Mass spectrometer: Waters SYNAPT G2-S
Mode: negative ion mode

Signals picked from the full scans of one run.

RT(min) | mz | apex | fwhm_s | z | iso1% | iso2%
12.73 | 718.533 | 5.4e2 | 14 | - | - | -
12.73 | 691.491 | 5.0e2 | 12 | 1 | 44 | -
12.73 | 620.597 | 4.9e2 | 4 | - | - | -
12.73 | 815.577 | 4.9e2 | 10 | 1 | 64 | -
12.74 | 778.575 | 1.2e3 | 13 | - | - | -
12.74 | 585.328 | 1.0e3 | 5 | 1 | 51 | -
12.74 | 810.527 | 9.1e2 | 9 | 1 | 48 | -
12.74 | 805.567 | 9.1e2 | 8 | - | - | -
12.74 | 836.544 | 7.6e2 | 7 | 1 | 47 | -
12.74 | 759.515 | 7.1e2 | 24 | - | - | -
12.74 | 880.567 | 5.1e2 | 7 | - | - | -
12.74 | 848.545 | 5.0e2 | 8 | 1 | 59 | -
12.76 | 842.461 | 8.9e2 | 16 | 1 | 50 | 43
12.76 | 379.322 | 8.5e2 | 4 | - | - | -
12.76 | 792.489 | 5.9e2 | 15 | - | - | -
12.76 | 874.469 | 5.5e2 | 34 | 1 | 73 | -
12.79 | 867.465 | 1.3e3 | 33 | - | - | -
12.79 | 831.590 | 7.9e2 | 33 | 1 | 26 | -
12.81 | 443.247 | 3.0e3 | 6 | 1 | 38 | -
12.86 | 601.514 | 6.0e2 | 13 | - | - | -
12.86 | 467.313 | 5.3e2 | 8 | - | - | -
12.86 | 858.529 | 5.0e2 | 8 | - | - | -
12.87 | 611.543 | 7.5e2 | 10 | 1 | 21 | -
12.87 | 478.246 | 6.5e2 | 9 | - | - | -
12.89 | 717.510 | 5.5e2 | 10 | - | - | -
12.89 | 745.489 | 5.1e2 | 8 | - | - | -
12.89 | 753.562 | 5.0e2 | 27 | - | - | -
12.89 | 564.536 | 5.0e2 | 12 | - | - | -
12.94 | 255.233 | 2.3e3 | 5 | 1 | 24 | -
12.94 | 791.544 | 6.7e2 | 7 | - | - | -
12.96 | 752.561 | 1.1e3 | 18 | - | - | -
12.98 | 568.494 | 1.8e3 | 8 | 1 | 42 | -
12.98 | 558.464 | 1.1e3 | 7 | 1 | 59 | 56
12.98 | 522.489 | 6.0e2 | 8 | - | - | -
12.99 | 789.535 | 5.6e2 | 24 | - | - | -
13.02 | 383.353 | 2.9e3 | 7 | 1 | 22 | -
13.02 | 365.342 | 1.2e3 | 5 | 1 | 14 | -
13.02 | 552.500 | 8.9e2 | 8 | 1 | 34 | -
13.04 | 508.341 | 1.7e3 | 18 | - | - | -
13.04 | 770.556 | 6.5e2 | 9 | - | - | -
